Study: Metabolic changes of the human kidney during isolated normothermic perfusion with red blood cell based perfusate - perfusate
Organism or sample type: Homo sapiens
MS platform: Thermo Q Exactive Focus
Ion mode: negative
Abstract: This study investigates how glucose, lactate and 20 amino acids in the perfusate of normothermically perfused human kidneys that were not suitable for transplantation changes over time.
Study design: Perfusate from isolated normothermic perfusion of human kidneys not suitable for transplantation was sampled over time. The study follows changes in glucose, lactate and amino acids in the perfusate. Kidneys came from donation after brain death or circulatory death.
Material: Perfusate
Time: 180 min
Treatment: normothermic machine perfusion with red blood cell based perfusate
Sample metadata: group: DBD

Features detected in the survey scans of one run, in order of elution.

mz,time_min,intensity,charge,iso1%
426.961,12.48,1.2e5,-,-
430.099,12.48,1.0e5,-,-
254.371,12.48,5.8e4,-,-
405.897,12.48,5.3e4,-,-
241.217,12.48,4.8e4,-,-
368.910,12.48,4.3e4,-,-
98.980,12.48,3.8e4,-,-
239.040,12.48,3.6e4,-,-
196.864,12.49,1.0e5,-,-
658.774,12.49,9.0e4,-,-
380.876,12.49,5.8e4,-,-
98.967,12.49,5.3e4,-,-
143.023,12.49,1.9e5,-,-
159.077,12.49,1.0e5,-,-
141.052,12.50,1.4e5,-,-
540.924,12.50,7.8e4,-,-
500.874,12.50,5.5e4,-,-
279.066,12.50,5.4e4,-,-
544.811,12.50,4.6e4,-,-
465.933,12.50,1.4e5,-,-
460.829,12.50,1.1e5,-,-
485.002,12.50,1.0e5,-,-
460.903,12.50,6.1e4,-,-
141.903,12.50,5.6e4,-,-
468.859,12.50,4.8e4,-,-
265.147,12.50,4.6e4,-,-
408.867,12.51,5.2e4,-,-
272.958,12.51,3.4e4,-,-
306.902,12.51,2.0e5,-,-
82.003,12.51,1.5e5,-,-
418.870,12.51,8.6e4,-,-
369.979,12.51,8.4e4,-,-
358.107,12.51,4.6e4,-,-
362.948,12.52,1.7e5,-,-
451.888,12.52,1.5e5,-,-
444.951,12.52,1.1e5,-,-
76.970,12.52,8.9e4,-,-
718.793,12.52,8.7e4,-,-
222.930,12.52,7.1e4,-,-
450.913,12.52,5.6e4,-,-
547.935,12.52,1.1e5,-,-
124.040,12.52,7.2e4,-,-
224.095,12.52,6.6e4,-,-
510.873,12.52,6.0e4,-,-
681.967,12.52,5.8e4,-,-
166.993,12.53,2.7e5,-,-
265.016,12.53,1.4e5,-,-
116.972,12.53,1.3e5,-,-
76.979,12.53,9.1e4,-,-
444.926,12.53,4.1e4,-,-
100.009,12.53,2.5e5,-,-
373.010,12.53,1.6e5,-,-
330.963,12.53,1.2e5,-,-
197.012,12.53,1.1e5,-,-
223.109,12.53,8.9e4,-,-
466.908,12.53,7.6e4,-,-
347.903,12.53,6.0e4,-,-
183.005,12.53,5.9e4,-,-
99.032,12.53,3.4e4,-,-
566.027,12.54,1.9e5,-,-
260.975,12.54,1.8e5,-,-
588.008,12.54,1.8e5,-,-
427.857,12.54,1.7e5,-,-
232.965,12.54,1.5e5,-,-
347.019,12.54,1.2e5,-,-
84.991,12.54,1.2e5,-,-
471.008,12.54,1.1e5,-,-
423.928,12.54,1.1e5,-,-
439.106,12.54,1.0e5,-,-
169.011,12.54,9.7e4,-,-
118.927,12.54,8.6e4,-,-
162.978,12.54,8.1e4,-,-
444.900,12.54,6.1e4,-,-
281.248,12.54,5.7e4,-,-
254.897,12.54,5.6e4,-,-
534.066,12.54,5.5e4,-,-
510.105,12.55,2.3e5,1,28
154.947,12.55,1.8e5,-,-
428.021,12.55,1.6e5,-,-
553.010,12.55,1.4e5,-,-
356.918,12.55,1.1e5,-,-
389.005,12.55,9.0e4,-,-
118.969,12.55,5.8e4,-,-
354.924,12.55,5.8e4,-,-
119.069,12.55,5.6e4,-,-
399.896,12.55,5.0e4,-,-
606.952,12.55,1.5e5,-,-
525.953,12.55,1.2e5,-,-
738.995,12.55,1.0e5,-,-
139.803,12.55,6.1e4,-,-
85.029,12.55,3.8e4,-,-
440.898,12.56,1.3e5,-,-
151.051,12.56,1.2e5,-,-
171.027,12.56,9.9e4,-,-
493.993,12.56,9.8e4,-,-
658.973,12.56,8.8e4,-,-
336.890,12.56,6.3e4,-,-
337.235,12.56,5.5e4,-,-
471.033,12.56,5.5e4,-,-
76.978,12.56,5.3e4,-,-
378.926,12.56,5.1e4,-,-
405.897,12.56,4.9e4,-,-
245.015,12.56,4.5e4,-,-
232.979,12.56,2.0e5,-,-
684.855,12.56,1.9e5,-,-
451.086,12.56,1.5e5,-,-
196.865,12.56,9.7e4,-,-
84.009,12.56,9.4e4,-,-
522.830,12.56,9.0e4,-,-
428.931,12.56,8.8e4,-,-
544.882,12.56,8.6e4,-,-
489.951,12.56,8.3e4,-,-
237.035,12.56,6.9e4,-,-
354.891,12.56,6.0e4,-,-
510.024,12.56,5.8e4,-,-
195.905,12.57,1.8e5,-,-
95.980,12.57,1.2e5,-,-
710.935,12.57,1.2e5,-,-
598.953,12.57,1.2e5,-,-
90.028,12.57,1.1e5,-,-
302.927,12.57,1.0e5,-,-
630.913,12.57,9.8e4,-,-
192.911,12.57,8.4e4,-,-
624.834,12.57,8.2e4,-,-
436.927,12.57,8.0e4,-,-
392.937,12.57,7.9e4,-,-
462.879,12.57,7.7e4,-,-
244.962,12.57,6.6e4,-,-
518.971,12.57,6.2e4,-,-
97.026,12.57,5.7e4,-,-
451.983,12.57,5.6e4,-,-
581.875,12.57,4.3e4,-,-
406.887,12.57,2.7e5,-,-
568.914,12.57,2.3e5,-,-
532.982,12.57,2.1e5,-,-
114.934,12.57,1.5e5,-,-
178.927,12.57,1.2e5,-,-
614.984,12.57,1.2e5,-,-
505.930,12.57,1.1e5,-,-
362.897,12.57,1.1e5,-,-
157.087,12.57,9.3e4,-,-
168.980,12.57,8.2e4,-,-
475.921,12.57,8.0e4,-,-
591.023,12.57,7.9e4,-,-
248.057,12.57,7.8e4,-,-
452.080,12.57,6.6e4,-,-
272.883,12.57,5.1e4,-,-
362.923,12.58,2.7e5,-,-
143.991,12.58,2.3e5,-,-
656.994,12.58,1.8e5,-,-
389.030,12.58,1.6e5,-,-
96.976,12.58,1.6e5,-,-
147.066,12.58,1.0e5,-,-
368.910,12.58,9.7e4,-,-
138.019,12.58,9.4e4,-,-
96.977,12.58,7.9e4,-,-
364.960,12.58,7.6e4,-,-
466.934,12.58,7.0e4,-,-
250.144,12.58,6.8e4,-,-
224.165,12.58,5.5e4,-,-
384.905,12.58,2.7e5,-,-
242.944,12.58,2.0e5,-,-
173.957,12.58,1.5e5,-,-
412.966,12.58,1.2e5,-,-
766.856,12.58,1.1e5,-,-
407.947,12.58,1.0e5,-,-
419.928,12.58,9.3e4,-,-
652.895,12.58,9.0e4,-,-
448.949,12.58,8.7e4,-,-
384.930,12.58,7.9e4,-,-
390.063,12.58,7.7e4,-,-
307.002,12.58,5.3e4,-,-
82.003,12.59,2.0e5,-,-
183.013,12.59,1.9e5,-,-
369.084,12.59,1.6e5,-,-
160.935,12.59,1.2e5,-,-
503.881,12.59,8.4e4,-,-
142.244,12.59,7.8e4,-,-
526.903,12.59,6.8e4,-,-
680.954,12.59,6.8e4,-,-
456.964,12.59,6.4e4,-,-
500.873,12.59,6.3e4,-,-
396.910,12.59,5.5e4,-,-
317.976,12.59,5.0e4,-,-
94.990,12.59,4.0e4,-,-
429.105,12.59,2.3e5,-,-
329.987,12.59,2.3e5,-,-
144.024,12.59,1.7e5,-,-
415.963,12.59,1.5e5,-,-
145.970,12.59,1.3e5,-,-
650.916,12.59,1.1e5,-,-
417.869,12.59,1.0e5,-,-
396.971,12.59,8.3e4,-,-
137.036,12.59,7.8e4,-,-
344.319,12.59,4.7e4,-,-
118.969,12.59,4.3e4,-,-
141.051,12.60,2.4e5,-,-
383.929,12.60,1.7e5,-,-
633.033,12.60,1.4e5,-,-
196.864,12.60,9.1e4,-,-
436.968,12.60,8.9e4,-,-
386.942,12.60,7.8e4,-,-
132.868,12.60,5.9e4,-,-
101.010,12.60,1.2e5,-,-
542.832,12.60,1.1e5,-,-
670.010,12.60,8.8e4,-,-
171.986,12.60,8.3e4,-,-
222.930,12.60,8.0e4,-,-
281.248,12.60,7.4e4,-,-
139.805,12.60,6.7e4,-,-
156.012,12.60,6.2e4,-,-
143.999,12.61,9.8e4,-,-
477.970,12.61,6.9e4,-,-
140.980,12.62,2.1e5,-,-
155.066,12.62,7.9e4,-,-
706.836,12.62,6.9e4,-,-
311.085,12.62,6.2e4,-,-
488.890,12.62,2.2e5,-,-
330.999,12.62,1.5e5,-,-
284.267,12.62,1.3e5,-,-
492.890,12.62,1.1e5,-,-
370.077,12.62,9.7e4,-,-
434.919,12.62,9.5e4,-,-
576.971,12.62,9.2e4,-,-
76.979,12.62,7.8e4,-,-
474.941,12.62,5.9e4,-,-
418.892,12.62,5.8e4,-,-
260.998,12.62,5.8e4,-,-
594.855,12.62,5.3e4,-,-
248.996,12.63,2.0e5,-,-
346.928,12.63,1.9e5,-,-
516.951,12.63,1.6e5,-,-
512.853,12.63,1.6e5,-,-
248.960,12.63,1.3e5,-,-
614.089,12.63,1.2e5,-,-
287.977,12.63,1.1e5,-,-
330.989,12.63,1.1e5,-,-
314.968,12.63,1.1e5,-,-
91.031,12.63,9.3e4,-,-
219.175,12.63,6.9e4,-,-
591.024,12.63,5.2e4,-,-
485.025,12.63,4.8e4,-,-
279.066,12.63,4.8e4,-,-
506.006,12.63,1.5e5,-,-
494.969,12.63,1.1e5,-,-
554.068,12.63,5.3e4,-,-
278.818,12.63,4.9e4,-,-
117.055,12.63,4.4e4,-,-
87.045,12.63,3.9e4,-,-
662.873,12.64,1.8e5,-,-
624.834,12.64,8.0e4,-,-
393.917,12.64,7.6e4,-,-
455.013,12.64,7.4e4,-,-
280.968,12.64,6.9e4,-,-
134.973,12.64,6.6e4,-,-
556.943,12.64,5.6e4,-,-
226.027,12.64,5.5e4,-,-
116.035,12.64,5.0e4,-,-
405.911,12.64,4.7e4,-,-
224.096,12.64,4.2e4,-,-
265.147,12.64,3.4e4,-,-
124.001,12.64,2.0e5,-,-
159.939,12.64,9.9e4,-,-
220.944,12.64,5.7e4,-,-
570.893,12.65,1.5e5,-,-
472.066,12.65,8.1e4,-,-
548.911,12.65,6.7e4,-,-
499.872,12.65,6.5e4,-,-
228.004,12.65,6.1e4,-,-
241.217,12.65,5.6e4,-,-
197.012,12.65,1.0e5,-,-
298.905,12.65,7.0e4,-,-
177.983,12.65,6.7e4,-,-
129.092,12.65,5.3e4,-,-
201.412,12.65,5.0e4,-,-
99.033,12.65,4.2e4,-,-
157.005,12.66,6.7e4,-,-
111.947,12.67,6.6e4,-,-
128.004,12.67,1.7e5,-,-
82.003,12.67,1.5e5,-,-
460.829,12.67,8.5e4,-,-
419.928,12.67,6.5e4,-,-
364.903,12.67,6.0e4,-,-
182.988,12.68,1.8e5,-,-
364.877,12.68,1.2e5,-,-
137.996,12.68,7.4e4,-,-
314.908,12.68,2.3e5,-,-
91.050,12.68,3.3e4,-,-
324.884,12.69,2.8e5,-,-
254.371,12.69,6.2e4,-,-
272.958,12.69,6.1e4,-,-
355.310,12.69,4.2e4,-,-
217.003,12.70,7.8e4,-,-
223.110,12.70,5.9e4,-,-
84.991,12.71,1.1e5,-,-
162.978,12.71,6.6e4,-,-
138.999,12.71,5.2e4,-,-
250.939,12.71,4.3e4,-,-
98.980,12.71,3.7e4,-,-
131.071,12.71,3.5e4,-,-
113.993,12.71,3.0e4,-,-
478.840,12.71,9.0e4,-,-
492.890,12.71,7.6e4,-,-
155.066,12.71,6.4e4,-,-
232.915,12.71,6.2e4,-,-
281.248,12.71,4.6e4,-,-
76.978,12.71,4.6e4,-,-
83.033,12.71,3.9e4,-,-
98.967,12.72,6.5e4,-,-
460.903,12.72,4.6e4,-,-
358.107,12.72,4.6e4,-,-
364.961,12.72,4.2e4,-,-
503.881,12.72,4.1e4,-,-
310.934,12.72,2.0e5,-,-
342.895,12.72,9.3e4,-,-
430.849,12.72,7.8e4,-,-
91.031,12.72,7.0e4,-,-
272.922,12.72,6.5e4,-,-
272.063,12.72,4.5e4,-,-
254.961,12.72,4.2e4,-,-
293.176,12.72,4.2e4,-,-
139.803,12.73,6.8e4,-,-
428.932,12.73,5.3e4,-,-
337.236,12.73,5.1e4,-,-
412.991,12.73,5.0e4,-,-
458.908,12.73,3.5e4,-,-
534.066,12.73,3.3e4,-,-
248.986,12.73,2.4e5,-,-
219.175,12.73,7.0e4,-,-
630.913,12.73,4.1e4,-,-
353.949,12.73,3.4e4,-,-
86.975,12.73,3.0e4,-,-
164.978,12.74,1.6e5,-,-
141.052,12.74,1.6e5,-,-
446.880,12.74,9.8e4,-,-
205.974,12.74,8.7e4,-,-
157.994,12.74,6.9e4,-,-
408.866,12.74,6.5e4,-,-
76.979,12.74,6.4e4,-,-
554.069,12.74,4.1e4,-,-
511.107,12.74,3.6e4,-,-
480.904,12.74,3.4e4,-,-
118.969,12.74,3.2e4,-,-
78.959,12.74,2.4e5,-,-
196.865,12.74,8.9e4,-,-
360.989,12.74,6.2e4,-,-
444.900,12.74,5.6e4,-,-
452.064,12.74,5.4e4,-,-
533.089,12.74,5.0e4,-,-
194.410,12.75,6.4e4,-,-
197.014,12.75,7.9e4,-,-
119.001,12.75,4.6e4,-,-
119.070,12.76,5.0e4,-,-
143.071,12.76,4.9e4,-,-
74.033,12.76,4.8e4,-,-
317.976,12.77,4.2e4,-,-
119.061,12.77,3.4e4,-,-
336.890,12.77,8.6e4,-,-
294.903,12.77,7.6e4,-,-
206.950,12.77,4.8e4,-,-
312.879,12.77,4.1e4,-,-
606.953,12.77,3.6e4,-,-
91.050,12.77,3.5e4,-,-
188.939,12.78,2.7e5,-,-
82.003,12.78,1.0e5,-,-
503.881,12.78,3.5e4,-,-
140.981,12.78,1.5e5,-,-
141.054,12.78,1.2e5,-,-
132.868,12.78,9.9e4,-,-
174.907,12.78,6.7e4,-,-
137.996,12.78,5.3e4,-,-
474.045,12.78,4.3e4,-,-
354.891,12.78,3.7e4,-,-
228.931,12.79,2.5e5,-,-
80.012,12.79,2.1e5,-,-
373.906,12.79,8.9e4,-,-
138.999,12.79,5.1e4,-,-
190.955,12.79,4.9e4,-,-
130.060,12.79,4.1e4,-,-
272.958,12.79,3.4e4,-,-
198.965,12.79,1.6e5,-,-
173.072,12.79,6.8e4,-,-
178.963,12.79,5.7e4,-,-
221.104,12.79,5.2e4,-,-
392.042,12.80,7.9e4,-,-
129.092,12.80,6.9e4,-,-
485.026,12.80,5.5e4,-,-
373.010,12.80,3.9e4,-,-
97.026,12.80,3.0e4,-,-
280.921,12.80,2.7e5,-,-
175.019,12.80,2.5e5,-,-
124.040,12.80,7.3e4,-,-
293.175,12.80,3.7e4,-,-
201.412,12.81,6.2e4,-,-
165.951,12.81,5.4e4,-,-
308.060,12.81,1.4e5,-,-
140.982,12.81,6.3e4,-,-
287.397,12.81,4.7e4,-,-
681.968,12.81,4.1e4,-,-
288.082,12.81,4.0e4,-,-
